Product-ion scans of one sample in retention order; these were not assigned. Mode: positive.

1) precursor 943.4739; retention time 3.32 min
730.3594[100],
943.4724[61],
731.3624[36],
284.1223[24],
838.4269[19],
496.2771[19],
497.2356[18],
625.3162[16],
397.2060[15],
610.3192[14],
709.3823[13],
611.3225[13],
369.2209[12],
285.1236[11],
398.2149[10],
447.2432[10],
732.3483[9],
457.2649[9]

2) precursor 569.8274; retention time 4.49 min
245.1107[100],
213.1590[58],
171.1503[42],
189.0834[36],
342.1831[35],
183.1451[33],
455.3261[31],
120.0783[30],
456.2698[28],
455.2645[27],
135.1217[26],
427.2765[26],
148.0648[26],
472.2810[26],
211.1430[25],
326.2400[25],
516.2116[24],
358.1934[23]

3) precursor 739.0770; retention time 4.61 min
245.1139[100],
583.3228[37],
584.3287[15],
230.1124[11],
497.2619[10],
737.3651[10],
497.7685[10],
213.1216[10],
473.2741[10],
86.0927[10],
229.1565[10],
228.1351[9],
339.1665[9],
342.1793[9],
455.2614[8],
409.2534[8],
737.4274[8],
472.2900[8]

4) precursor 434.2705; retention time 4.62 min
395.2661[100],
296.1962[79],
197.1273[66],
120.0800[47],
86.0977[32],
198.1305[29],
169.1351[27],
245.1273[22],
132.0994[22],
376.2260[22],
367.2682[22],
396.2690[21],
297.1981[18],
217.1370[17],
393.2519[16],
184.1411[16],
294.1810[15],
365.2485[14]

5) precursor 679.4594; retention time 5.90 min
679.4601[100],
121.9460[20],
283.0591[19],
291.8557[16],
474.0266[15],
621.0392[15],
392.9858[15],
622.8860[14],
280.1634[14],
553.2958[14],
622.8563[14],
437.0777[13],
131.9814[13],
138.0399[13],
167.0635[12],
477.2740[12],
292.2227[12],
561.9897[12]

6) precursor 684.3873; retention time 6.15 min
270.1843[100],
271.1850[30],
437.1908[15],
352.0833[5],
446.7093[5],
437.2326[5],
252.2083[4],
307.0280[4],
320.0657[4],
241.1962[4],
271.0284[4],
427.0895[4],
590.8235[4],
433.0549[4],
437.4678[4],
456.0006[3],
625.3011[3],
190.7773[3]

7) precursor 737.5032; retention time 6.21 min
737.5051[100],
437.1914[64],
324.1946[15],
248.9927[14],
362.9695[14],
296.1919[14],
249.0649[13],
642.7670[13],
211.1376[12],
346.1597[12],
646.9570[12],
116.0824[12],
400.2469[12],
586.9560[12],
327.3842[11],
427.9044[11],
437.0407[11],
568.9867[11]

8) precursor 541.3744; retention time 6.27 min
272.2000[100],
270.1839[77],
271.1877[22],
273.2034[18],
272.2505[5],
166.8038[4],
169.0450[4],
92.9951[4],
135.0847[4],
224.7470[4],
274.8347[4],
198.0027[3],
257.8018[3],
121.1262[3],
164.2055[3],
181.0820[3],
223.1435[3],
292.1101[3]

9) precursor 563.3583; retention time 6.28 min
294.1826[100],
292.1632[49],
295.1959[17],
354.9463[14],
189.0842[13],
452.2387[12],
140.0721[11],
284.9347[11],
350.9800[11],
358.8596[11],
340.9009[10],
293.1637[10],
200.1119[10],
360.8999[10],
366.1266[10],
544.8774[10],
294.1113[10],
226.9471[10]

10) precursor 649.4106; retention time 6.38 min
649.4083[100],
261.9066[13],
448.1597[13],
129.1102[12],
496.9499[11],
350.8829[11],
168.0023[11],
529.0951[11],
500.4125[10],
326.1006[10],
526.3186[10],
237.1961[10],
195.1180[10],
296.1226[10],
381.2347[9],
409.0632[9],
435.7602[9],
490.0826[9]

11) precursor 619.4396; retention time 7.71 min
619.4382[100],
119.0960[17],
479.3714[17],
253.1380[17],
175.0346[16],
135.0012[14],
296.9828[14],
490.0270[14],
416.9627[14],
86.0965[14],
298.8528[14],
514.7909[14],
281.9734[14],
589.9701[13],
456.0400[13],
286.0540[12],
385.2180[12],
376.9676[12]

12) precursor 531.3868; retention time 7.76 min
531.3796[100],
381.9349[12],
425.1567[11],
338.8926[11],
224.8871[10],
244.0916[10],
289.2461[9],
292.9397[9],
487.3100[9],
273.0153[9],
176.0640[9],
242.1945[8],
260.8751[8],
379.0964[8],
244.7909[8],
196.8603[8],
366.1570[8],
328.8925[8]

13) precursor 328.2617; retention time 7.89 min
328.2619[100],
159.0691[37],
184.0744[29],
172.0784[15],
185.0817[15],
160.0677[11],
173.0778[10],
187.0915[10],
326.2603[10],
95.0810[10],
168.0774[10],
229.1165[10],
310.3076[9],
219.1087[9],
283.0055[8],
271.1460[8],
160.8830[8],
212.1091[8]

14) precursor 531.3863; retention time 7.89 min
531.3815[100],
227.0779[14],
326.1479[14],
355.2016[13],
195.1073[12],
417.1815[12],
365.0134[11],
407.7303[11],
230.1739[11],
256.2627[11],
471.2433[10],
529.6954[10],
274.8483[10],
488.3337[10],
515.3272[10],
196.1221[9],
243.2789[9],
436.2011[9]

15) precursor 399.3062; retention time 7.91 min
399.3084[100],
115.0307[16],
338.9001[14],
246.9293[14],
293.1576[13],
252.2526[12],
283.2595[12],
303.9427[12],
279.9336[11],
97.9656[10],
153.0013[10],
193.0770[10],
368.3554[8],
309.2021[7],
199.0840[6],
397.3560[6]

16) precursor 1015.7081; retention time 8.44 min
685.4316[100],
686.4358[47],
687.4374[12],
685.5103[10],
353.2692[8],
519.2581[7],
213.2074[7],
353.0759[7],
475.3596[7],
611.6607[6],
686.5676[6],
465.3401[6],
686.5281[6],
357.1490[5],
313.2734[5],
545.2530[5],
686.6544[5],
351.1399[5]

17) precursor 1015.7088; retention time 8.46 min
685.4333[100],
686.4373[70],
687.4401[19],
353.2607[17],
519.2545[8],
685.9446[8],
360.9417[8],
702.2799[7],
595.7677[6],
688.5347[6],
684.6176[6],
707.7061[6],
703.4183[6],
355.2504[5],
520.2529[5],
357.2537[5],
364.3070[5],
422.6725[5]

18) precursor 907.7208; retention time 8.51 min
465.3546[100],
466.3571[42],
242.2842[14],
313.0593[7],
61.8891[7],
173.0776[6],
467.3518[6],
577.5246[6],
470.0221[6],
488.8734[6],
175.0315[6],
869.0344[5],
371.1648[5],
641.3951[5],
457.2537[5],
144.0621[5],
334.0886[5],
466.1813[5]

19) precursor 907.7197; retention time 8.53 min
465.3536[100],
467.3628[14],
265.2959[13],
466.3549[13],
428.3890[10],
359.9302[9],
246.8450[9],
382.0673[9],
905.7370[9],
247.1606[9],
223.8866[8],
519.2598[8],
882.6488[8],
242.2813[8],
461.3569[8],
581.0508[8],
246.2520[8],
580.9645[8]

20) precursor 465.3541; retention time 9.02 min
465.3555[100],
353.2250[15],
186.8985[14],
135.1173[12],
240.2343[11],
275.0197[11],
264.1964[11],
411.2866[10],
463.3741[10],
231.7358[9],
294.1083[9],
412.8200[8],
405.4215[8],
463.2765[8],
216.9190[7],
329.9683[7],
354.2282[7],
365.2794[7]

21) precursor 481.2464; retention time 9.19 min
481.2462[100],
425.1794[16],
362.1432[15],
425.2630[13],
424.2101[12],
302.1670[11],
294.2338[11],
175.0287[10],
266.0602[10],
236.0525[10],
253.0676[9],
348.1587[9],
177.0174[9],
350.1497[8],
275.0867[8],
405.2245[7],
140.0649[7],
223.1522[7]

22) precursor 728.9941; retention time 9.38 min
685.4329[100],
686.4370[51],
687.4398[15],
728.9920[9],
87.0440[5],
589.4825[5],
688.4529[4],
118.1085[4],
203.1295[3],
703.4183[3],
186.1245[3],
371.2399[3],
215.1534[3],
685.5621[3],
233.1722[3],
291.2105[3],
517.9882[3],
226.9489[3]

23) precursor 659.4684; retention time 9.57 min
551.3271[100],
495.2642[84],
659.4696[55],
607.3835[32],
439.2003[26],
496.2772[19],
521.4601[14],
431.8526[13],
383.1387[12],
111.0511[12],
252.8848[12],
327.0713[11],
221.2532[11],
542.8708[11],
440.1961[11],
519.3062[11],
246.0338[10],
612.6409[10]

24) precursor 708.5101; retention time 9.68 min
607.3882[100],
551.3267[91],
663.4499[91],
495.2634[56],
664.4544[40],
608.3907[36],
552.3245[30],
708.5192[14],
496.2701[13],
497.2762[12],
577.5181[11],
439.2068[11],
706.4829[11],
608.4849[11],
410.7623[10],
553.3295[9],
446.8817[9],
446.4534[8]

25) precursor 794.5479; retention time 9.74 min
607.3823[100],
663.4440[51],
608.3976[39],
551.3297[30],
130.1547[28],
664.4636[24],
130.0858[18],
190.9010[17],
87.0433[17],
339.2809[15],
130.1039[15],
690.0172[15],
472.1454[14],
543.3662[14],
132.9377[14],
328.0749[14],
132.0956[14],
477.3127[14]

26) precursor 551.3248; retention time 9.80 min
551.3248[100],
414.2718[28],
531.8427[17],
158.0886[17],
344.8397[15],
227.0656[14],
381.2165[14],
176.0587[14],
298.3471[14],
72.9806[13],
147.1156[13],
191.0355[13],
299.9734[13],
309.2089[13],
133.0843[12],
223.0576[12],
391.2727[12],
463.4341[12]

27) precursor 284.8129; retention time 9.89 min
186.0542[100],
175.0621[52],
147.0674[27],
146.0598[24],
188.0718[22],
187.0571[13],
160.0720[10],
150.9647[10],
202.0851[10],
174.0703[10],
154.0605[9],
193.9066[8],
132.0407[8],
215.0898[8],
93.0546[8],
183.0644[8],
63.8849[8],
189.0788[8]

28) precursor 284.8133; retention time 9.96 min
186.0546[100],
175.0622[60],
188.0710[55],
146.0616[31],
187.0581[23],
130.0666[17],
174.0497[13],
214.0912[13],
106.0659[12],
196.0791[12],
150.0820[12],
137.0583[12],
158.0582[11],
147.0632[11],
201.0780[11],
176.0641[10],
203.0872[10],
91.9133[9]

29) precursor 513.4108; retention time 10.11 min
513.4114[100],
184.8860[20],
426.4868[17],
107.9641[15],
457.2872[14],
471.3776[13],
79.0069[12],
318.8017[12],
111.1182[11],
511.3765[11],
510.3054[11],
264.9306[11],
282.9991[10],
283.2634[10],
229.0294[10],
215.0261[10],
242.8495[10],
102.0931[10]

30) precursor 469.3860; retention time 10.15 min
469.3834[100],
217.0595[8],
467.8015[8],
167.0455[8],
327.2402[7],
425.2720[6],
307.7952[6],
365.2641[6],
335.1049[6],
176.0616[6],
343.2141[6],
154.0779[6],
230.9919[6],
284.8077[5],
269.0914[5],
419.8982[5],
309.9403[5],
467.5264[5]

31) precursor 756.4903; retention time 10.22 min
756.4912[100],
200.1234[70],
203.1275[43],
115.0777[33],
754.5043[31],
87.0445[24],
258.1625[23],
204.1224[22],
229.1372[22],
319.2172[19],
139.0741[18],
284.6968[18],
256.9951[18],
436.7367[18],
176.1368[17],
185.1144[17],
205.0494[17],
171.0984[17]

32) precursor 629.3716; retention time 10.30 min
629.3721[100],
175.0315[14],
158.9593[14],
383.0042[13],
333.9702[13],
208.9131[12],
255.2356[12],
200.9507[12],
300.9591[12],
528.3597[12],
457.2823[12],
486.3057[12],
226.9487[11],
241.1809[11],
627.3610[11],
334.9664[11],
417.0998[11],
461.3098[11]

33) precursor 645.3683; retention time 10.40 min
645.3668[100],
184.8893[25],
137.0815[18],
249.0676[16],
327.7725[14],
505.3438[14],
118.0891[13],
608.0435[13],
304.9730[13],
593.0779[12],
186.9065[12],
51.9117[12],
407.3849[12],
330.7087[12],
344.7661[12],
585.4533[12],
642.4293[11],
643.4818[11]

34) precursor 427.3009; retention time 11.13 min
427.3037[100],
226.9492[44],
90.9765[23],
158.9623[21],
184.8887[17],
113.0984[14],
176.0675[14],
222.9826[14],
172.9778[14],
190.9663[14],
157.0825[14],
102.0665[13],
324.8914[13],
216.9240[12],
291.1181[12],
89.0595[12],
425.3106[12],
167.0988[12]

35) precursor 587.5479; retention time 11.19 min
587.5458[100],
216.9231[10],
90.9757[10],
107.9661[9],
226.9521[6],
190.9000[6],
281.3020[5],
202.0065[5],
475.4171[5],
158.9603[4],
308.9823[4],
282.2802[4],
329.2357[4],
429.2869[4],
541.2510[4],
457.2843[4],
162.0425[4],
218.9264[4]

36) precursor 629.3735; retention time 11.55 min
629.3744[100],
158.9617[17],
218.9147[15],
175.0311[14],
226.9514[13],
298.9558[13],
195.1241[13],
184.9956[11],
186.9013[11],
588.3679[10],
627.5016[10],
348.9540[10],
511.0134[10],
190.0152[10],
228.9512[10],
77.8835[10],
385.1477[10],
424.0148[10]

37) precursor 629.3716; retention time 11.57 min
629.3707[100],
216.9187[10],
200.9592[8],
186.1271[7],
175.0315[6],
176.0376[6],
82.9455[6],
313.1716[6],
503.2139[6],
589.3651[6],
158.9646[6],
266.9106[6],
81.0697[6],
626.9028[6],
172.1165[6],
423.7600[6],
627.7691[6],
268.9639[5]

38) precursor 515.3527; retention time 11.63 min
515.3535[100],
176.0636[28],
158.9585[20],
195.9935[16],
331.1346[14],
513.3374[14],
373.2353[14],
128.9565[14],
273.0904[14],
184.8878[13],
162.0521[13],
172.9806[13],
252.9156[12],
181.1245[12],
469.3472[12],
106.9477[12],
226.9500[12],
256.2588[12]

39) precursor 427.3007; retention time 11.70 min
427.3013[100],
226.9524[49],
158.9629[45],
218.9199[25],
293.8690[16],
241.0324[14],
244.9089[13],
120.0063[13],
90.9738[12],
233.9132[12],
189.0047[12],
175.0287[12],
357.1461[12],
406.7826[12],
161.0188[11],
242.8413[11],
242.2531[11],
259.1310[11]

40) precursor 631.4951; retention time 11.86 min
530.3712[100],
474.3104[97],
586.4370[65],
587.4409[34],
475.3118[27],
158.9615[25],
531.3772[23],
226.9483[21],
418.2455[19],
532.3756[19],
311.0047[12],
324.0077[11],
628.7507[11],
586.3478[10],
268.9965[9],
474.2120[9],
406.8230[9],
454.9993[9]

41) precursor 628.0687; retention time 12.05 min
226.9503[100],
158.9627[22],
258.1683[19],
519.3675[18],
186.1239[16],
421.8868[16],
492.9597[16],
422.8789[15],
625.3840[15],
273.1919[14],
131.1099[14],
162.0393[14],
302.2010[14],
204.9718[14],
210.0605[14],
294.9419[14],
335.9995[14],
496.2978[14]

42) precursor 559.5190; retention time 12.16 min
559.5197[100],
158.9646[23],
226.9540[23],
515.3126[23],
462.2134[14],
90.9765[13],
228.9850[13],
285.8430[13],
218.9224[13],
192.9675[12],
279.0775[12],
62.9149[12],
117.0937[12],
202.9010[11],
216.9238[11],
252.8763[11],
357.1502[11],
120.9869[11]

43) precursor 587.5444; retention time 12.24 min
587.5452[100],
585.5310[21],
176.0632[17],
226.9459[13],
185.8827[12],
216.9207[12],
530.3777[12],
200.9447[12],
429.2563[12],
177.1255[11],
518.9236[10],
326.8975[10],
405.9524[10],
453.7778[10],
578.6842[10],
304.1255[10],
385.1693[10],
457.1464[10]

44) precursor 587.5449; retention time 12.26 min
587.5477[100],
216.9228[27],
158.9613[24],
585.5248[24],
90.9752[19],
226.9484[18],
585.4597[17],
176.0595[15],
80.9473[14],
175.0368[13],
340.0612[13],
337.9894[13],
228.9538[13],
82.9474[12],
459.3223[12],
579.8150[12],
323.9363[11],
284.2842[11]

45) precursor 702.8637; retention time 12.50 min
226.9514[100],
362.9262[38],
90.9760[23],
645.3684[20],
227.9561[19],
646.3757[19],
501.0357[17],
496.8971[16],
699.4384[15],
131.0283[15],
430.9058[14],
123.0415[14],
366.0125[14],
175.0341[14],
216.9218[14],
380.2430[14],
619.4045[13],
701.1052[13]

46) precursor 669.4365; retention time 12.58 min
669.4442[100],
226.9527[59],
362.9319[26],
312.0370[17],
666.9810[16],
227.9512[15],
206.1413[14],
87.0508[14],
648.0898[14],
160.0295[13],
464.7712[12],
555.3601[12],
156.0584[12],
342.8755[12],
667.5781[12],
158.9650[11],
258.9590[11],
438.1841[11]

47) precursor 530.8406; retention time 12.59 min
226.9496[100],
158.9641[46],
315.1736[13],
326.0117[12],
192.0511[12],
258.9526[12],
200.9540[11],
329.9504[10],
120.0001[10],
425.1617[10],
172.9760[9],
190.9205[9],
461.4045[9],
90.9752[9],
314.0700[9],
135.0272[8],
354.9621[8],
485.1718[8]

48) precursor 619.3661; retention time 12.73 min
619.3657[100],
226.9507[22],
158.8291[15],
56.9962[15],
173.0538[15],
576.0337[14],
134.0161[14],
348.9949[14],
344.7986[13],
483.0007[13],
176.9274[13],
175.0319[13],
220.9718[13],
148.9512[12],
428.9932[12],
593.3914[12],
368.9501[12],
162.0471[12]

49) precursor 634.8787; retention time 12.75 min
226.9466[100],
158.9639[62],
225.1173[18],
255.1664[15],
631.5822[15],
362.8788[15],
475.9293[15],
90.9782[15],
327.3397[14],
328.9332[14],
161.0169[13],
362.9270[13],
587.5633[13],
234.0813[13],
177.0683[13],
620.5696[13],
244.9596[12],
242.8422[12]

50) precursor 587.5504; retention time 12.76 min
587.5478[100],
158.9641[26],
202.9887[20],
216.9198[19],
324.9188[18],
90.9764[16],
213.0083[14],
270.9576[14],
226.9515[13],
176.0636[13],
480.4381[13],
159.9721[13],
317.0549[13],
133.0850[12],
555.3710[12],
189.1452[12],
256.9068[11],
284.2653[11]

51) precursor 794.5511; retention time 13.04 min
663.4532[100],
130.1601[77],
607.3891[76],
664.4568[52],
226.9551[39],
495.2739[30],
216.9205[30],
552.3373[28],
551.3358[28],
134.0111[22],
734.4707[18],
588.9739[17],
456.8407[15],
434.9964[15],
395.0439[14],
422.0258[14],
175.9545[14],
477.4375[14]

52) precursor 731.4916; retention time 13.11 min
686.4381[100],
687.4429[74],
688.4451[15],
685.4376[13],
689.4431[5],
663.4421[3],
686.0511[2],
107.9746[2],
686.3500[2],
607.3862[2]

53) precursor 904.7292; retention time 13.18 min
242.2831[100],
663.4496[42],
243.2867[38],
607.3867[38],
241.1754[36],
226.9522[34],
430.9066[29],
566.8881[24],
362.9277[22],
608.3950[15],
498.9034[15],
228.9630[14],
664.4561[13],
551.3326[13],
686.4260[12],
320.9559[11],
78.0977[11],
866.5387[11]

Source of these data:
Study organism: Homo sapiens
Acquired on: maXis
Preparation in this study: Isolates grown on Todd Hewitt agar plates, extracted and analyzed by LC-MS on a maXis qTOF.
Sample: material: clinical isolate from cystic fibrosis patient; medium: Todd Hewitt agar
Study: CF Strains Todd Hewitt Agar
